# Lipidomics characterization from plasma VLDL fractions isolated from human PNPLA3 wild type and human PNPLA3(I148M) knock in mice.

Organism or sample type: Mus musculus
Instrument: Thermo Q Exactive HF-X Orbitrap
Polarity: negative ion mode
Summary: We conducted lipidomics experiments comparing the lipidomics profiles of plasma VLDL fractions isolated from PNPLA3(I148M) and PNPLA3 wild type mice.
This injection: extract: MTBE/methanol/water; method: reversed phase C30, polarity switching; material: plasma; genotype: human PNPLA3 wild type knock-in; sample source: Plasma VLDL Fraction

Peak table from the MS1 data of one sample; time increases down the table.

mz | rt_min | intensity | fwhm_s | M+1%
262.9896 | 21.22 | 1.0e5 | 11 | -
538.9602 | 21.22 | 1.0e5 | 6 | -
494.8530 | 21.22 | 9.5e4 | 11 | -
361.1486 | 21.22 | 8.3e4 | 7 | -
401.9257 | 21.24 | 1.3e5 | 10 | -
578.8698 | 21.24 | 1.2e5 | 17 | -
508.8697 | 21.24 | 1.2e5 | 8 | -
221.1544 | 21.24 | 1.1e5 | 24 | -
257.1256 | 21.24 | 1.1e5 | 68 | -
375.1642 | 21.24 | 1.1e5 | 36 | -
536.8851 | 21.24 | 1.0e5 | 10 | -
514.4548 | 21.24 | 9.9e4 | 11 | -
267.0104 | 21.24 | 9.9e4 | 9 | -
535.9353 | 21.24 | 9.6e4 | 13 | -
286.1160 | 21.24 | 9.5e4 | 31 | -
542.8552 | 21.24 | 9.3e4 | 18 | -
719.5875 | 21.24 | 9.0e4 | 33 | -
530.9349 | 21.24 | 6.9e4 | 6 | -
554.8739 | 21.25 | 2.0e5 | 16 | -
536.8641 | 21.25 | 1.7e5 | 19 | -
579.5728 | 21.25 | 1.4e5 | 43 | -
362.9415 | 21.25 | 1.4e5 | 9 | -
212.9876 | 21.25 | 1.4e5 | 13 | -
346.9975 | 21.25 | 1.3e5 | 14 | -
736.5862 | 21.25 | 1.2e5 | 35 | -
253.0891 | 21.25 | 1.1e5 | 22 | -
375.1522 | 21.25 | 9.8e4 | 11 | -
274.9767 | 21.25 | 8.4e4 | 10 | -
582.8817 | 21.25 | 8.0e4 | 8 | -
357.2276 | 21.25 | 7.8e4 | 10 | -
204.9701 | 21.27 | 1.9e5 | 10 | -
852.9645 | 21.27 | 1.7e5 | 47 | -
396.8916 | 21.27 | 1.3e5 | 10 | -
344.0909 | 21.27 | 1.2e5 | 18 | -
469.9135 | 21.27 | 1.1e5 | 6 | -
457.9193 | 21.27 | 1.1e5 | 6 | -
279.0097 | 21.27 | 1.1e5 | 16 | -
402.9851 | 21.27 | 1.1e5 | 10 | -
321.9442 | 21.27 | 1.0e5 | 10 | -
389.9315 | 21.27 | 1.0e5 | 7 | -
635.6359 | 21.27 | 9.9e4 | 19 | -
557.9170 | 21.27 | 9.2e4 | 14 | -
327.0927 | 21.27 | 8.5e4 | 9 | -
468.8976 | 21.27 | 8.4e4 | 6 | -
208.0493 | 21.27 | 8.1e4 | 8 | -
400.9098 | 21.27 | 7.8e4 | 15 | -
334.9974 | 21.27 | 7.4e4 | 18 | -
208.0725 | 21.27 | 7.3e4 | 26 | -
404.9294 | 21.27 | 7.1e4 | 9 | -
229.9375 | 21.27 | 6.5e4 | 9 | -
413.0907 | 21.28 | 1.9e5 | 20 | -
294.9534 | 21.28 | 1.7e5 | 14 | -
421.9424 | 21.28 | 1.7e5 | 10 | -
514.8937 | 21.28 | 1.5e5 | 8 | -
264.9344 | 21.28 | 1.2e5 | 17 | -
304.1265 | 21.28 | 1.2e5 | 14 | -
343.9260 | 21.28 | 1.2e5 | 10 | -
414.9849 | 21.28 | 1.1e5 | 8 | -
507.8768 | 21.28 | 8.9e4 | 18 | -
266.0751 | 21.28 | 8.8e4 | 12 | -
402.8853 | 21.28 | 8.7e4 | 10 | -
435.8943 | 21.28 | 8.6e4 | 14 | -
399.1502 | 21.28 | 7.3e4 | 19 | -
303.1317 | 21.28 | 6.9e4 | 4 | -
486.4234 | 21.28 | 6.8e4 | 10 | -
333.9384 | 21.30 | 1.4e5 | 11 | -
510.8822 | 21.30 | 1.3e5 | 19 | -
367.9070 | 21.30 | 1.2e5 | 84 | -
372.1269 | 21.30 | 8.9e4 | 18 | -
294.0976 | 21.30 | 8.5e4 | 7 | -
715.6140 | 21.30 | 8.2e4 | 10 | -
286.0270 | 21.30 | 8.0e4 | 8 | -
249.1154 | 21.31 | 1.2e5 | 10 | -
249.2139 | 21.31 | 1.1e5 | 18 | -
276.1037 | 21.31 | 9.5e4 | 24 | -
486.9520 | 21.31 | 8.9e4 | 16 | -
317.9654 | 21.31 | 8.9e4 | 11 | -
385.1348 | 21.31 | 8.5e4 | 23 | -
301.0766 | 21.31 | 8.4e4 | 9 | -
239.1295 | 21.31 | 8.2e4 | 13 | -
646.8569 | 21.31 | 7.7e4 | 7 | -
371.0820 | 21.31 | 7.6e4 | 7 | -
492.8561 | 21.33 | 1.1e5 | 27 | -
584.8406 | 21.33 | 8.7e4 | 8 | -
490.8587 | 21.33 | 8.2e4 | 16 | -
539.5050 | 21.33 | 7.6e4 | 8 | -
474.9072 | 21.33 | 6.8e4 | 4 | -
454.4357 | 21.33 | 6.4e4 | 23 | -
534.8667 | 21.33 | 6.3e4 | 7 | -
534.9298 | 21.33 | 5.2e4 | 6 | -
248.8271 | 21.34 | 1.0e5 | 13 | -
460.8916 | 21.34 | 7.9e4 | 9 | -
649.6512 | 21.34 | 7.5e4 | 12 | -
246.1212 | 21.34 | 7.0e4 | 5 | -
248.8313 | 21.36 | 1.2e5 | 22 | -
315.1423 | 21.36 | 6.7e4 | 25 | -
203.0205 | 21.37 | 6.9e4 | 10 | -
651.6308 | 21.38 | 6.8e4 | 5 | -
361.1486 | 21.38 | 6.8e4 | 8 | -
247.7960 | 21.40 | 9.8e4 | 32 | -
608.8464 | 21.40 | 9.1e4 | 5 | -
269.1400 | 21.40 | 9.0e4 | 10 | -
525.4711 | 21.41 | 7.3e4 | 12 | -
471.1468 | 21.41 | 6.2e4 | 7 | -
570.8904 | 21.43 | 1.1e5 | 80 | -
228.9053 | 21.43 | 1.0e5 | 8 | -
620.8646 | 21.44 | 1.0e5 | 15 | -
756.9454 | 21.44 | 8.3e4 | 5 | -
243.1027 | 21.44 | 8.1e4 | 6 | -
482.4667 | 21.44 | 6.2e4 | 6 | -
241.0947 | 21.46 | 1.4e5 | 31 | -
586.9039 | 21.46 | 1.0e5 | 15 | -
542.4865 | 21.46 | 5.4e4 | 11 | -
249.0230 | 21.49 | 1.3e5 | 46 | -
584.9060 | 21.49 | 1.1e5 | 12 | -
574.8850 | 21.49 | 8.0e4 | 13 | -
486.9521 | 21.49 | 7.0e4 | 9 | -
404.0952 | 21.49 | 4.4e4 | 5 | -
793.6301 | 21.50 | 9.5e4 | 32 | -
514.8938 | 21.50 | 8.8e4 | 10 | -
511.4738 | 21.50 | 8.3e4 | 10 | -
798.6075 | 21.52 | 8.9e4 | 13 | -
231.0487 | 21.52 | 5.6e4 | 5 | -
262.1237 | 21.53 | 8.3e4 | 11 | -
539.5053 | 21.53 | 7.7e4 | 6 | -
651.6310 | 21.55 | 7.5e4 | 7 | -
604.8513 | 21.55 | 7.4e4 | 7 | -
229.1071 | 21.55 | 6.1e4 | 7 | -
257.9395 | 21.56 | 1.1e5 | 22 | -
618.8680 | 21.56 | 8.7e4 | 16 | -
608.8456 | 21.56 | 7.3e4 | 5 | -
227.1151 | 21.56 | 6.4e4 | 16 | -
229.9377 | 21.56 | 5.4e4 | 9 | -
506.8715 | 21.58 | 7.3e4 | 9 | -
838.9487 | 21.59 | 1.3e5 | 15 | -
606.8489 | 21.59 | 1.2e5 | 75 | -
303.1318 | 21.59 | 7.7e4 | 21 | -
237.0875 | 21.59 | 6.6e4 | 13 | -
243.0604 | 21.61 | 1.1e5 | 87 | -
397.3690 | 21.62 | 1.1e5 | 42 | -
458.8947 | 21.62 | 1.1e5 | 36 | -
719.5871 | 21.62 | 8.8e4 | 18 | -
301.5272 | 21.62 | 8.0e4 | 27 | -
208.0726 | 21.62 | 7.9e4 | 11 | -
356.9800 | 21.62 | 7.9e4 | 12 | -
568.8919 | 21.62 | 6.3e4 | 6 | -
510.8821 | 21.64 | 1.4e5 | 10 | -
466.9447 | 21.64 | 1.0e5 | 19 | -
542.8550 | 21.64 | 7.9e4 | 14 | -
365.1350 | 21.64 | 7.9e4 | 16 | -
258.1216 | 21.64 | 7.8e4 | 9 | -
737.5815 | 21.64 | 7.3e4 | 11 | -
247.0940 | 21.65 | 9.8e4 | 43 | -
401.9256 | 21.65 | 9.3e4 | 10 | -
514.8937 | 21.65 | 8.9e4 | 7 | -
572.8222 | 21.65 | 8.9e4 | 10 | -
570.5182 | 21.65 | 7.2e4 | 11 | -
514.9216 | 21.66 | 1.2e5 | 16 | -
439.8891 | 21.66 | 1.1e5 | 40 | -
212.9877 | 21.66 | 1.0e5 | 21 | -
556.8711 | 21.66 | 9.7e4 | 12 | -
301.0771 | 21.66 | 8.5e4 | 3 | -
286.1163 | 21.66 | 8.2e4 | 10 | -
468.8975 | 21.66 | 7.3e4 | 8 | -
578.8697 | 21.68 | 1.1e5 | 11 | -
492.8560 | 21.68 | 1.0e5 | 12 | -
421.9425 | 21.68 | 1.0e5 | 17 | -
854.9615 | 21.68 | 8.1e4 | 13 | -
490.8589 | 21.68 | 6.6e4 | 10 | -
470.9132 | 21.68 | 6.3e4 | 7 | -
510.4975 | 21.68 | 5.2e4 | 10 | -
482.9579 | 21.69 | 1.9e5 | 19 | -
314.1089 | 21.69 | 1.1e5 | 35 | -
536.8854 | 21.69 | 9.0e4 | 8 | -
221.1543 | 21.69 | 7.9e4 | 16 | -
400.1090 | 21.69 | 7.8e4 | 12 | -
586.8380 | 21.71 | 1.3e5 | 14 | -
250.9806 | 21.71 | 1.2e5 | 29 | -
250.1589 | 21.71 | 1.2e5 | 49 | -
257.1256 | 21.71 | 9.7e4 | 22 | -
486.9520 | 21.71 | 9.0e4 | 10 | -
544.9668 | 21.71 | 9.0e4 | 11 | -
346.9976 | 21.71 | 8.6e4 | 8 | -
248.8897 | 21.71 | 8.1e4 | 7 | -
539.5058 | 21.71 | 7.9e4 | 10 | -
341.1584 | 21.71 | 7.5e4 | 6 | -
557.5038 | 21.71 | 6.7e4 | 7 | -
508.8943 | 21.72 | 1.1e5 | 6 | -
505.9040 | 21.72 | 7.0e4 | 8 | -
426.9855 | 21.72 | 6.9e4 | 9 | -
584.8408 | 21.72 | 6.5e4 | 16 | -
269.1397 | 21.74 | 9.2e4 | 5 | -
457.1670 | 21.74 | 8.0e4 | 9 | -
274.9766 | 21.74 | 7.5e4 | 3 | -
361.1482 | 21.74 | 7.5e4 | 10 | -
429.1357 | 21.74 | 5.5e4 | 7 | -
428.9638 | 21.75 | 2.0e5 | 18 | -
588.8355 | 21.75 | 1.1e5 | 18 | -
371.1689 | 21.75 | 9.4e4 | 19 | -
227.1151 | 21.75 | 8.3e4 | 11 | -
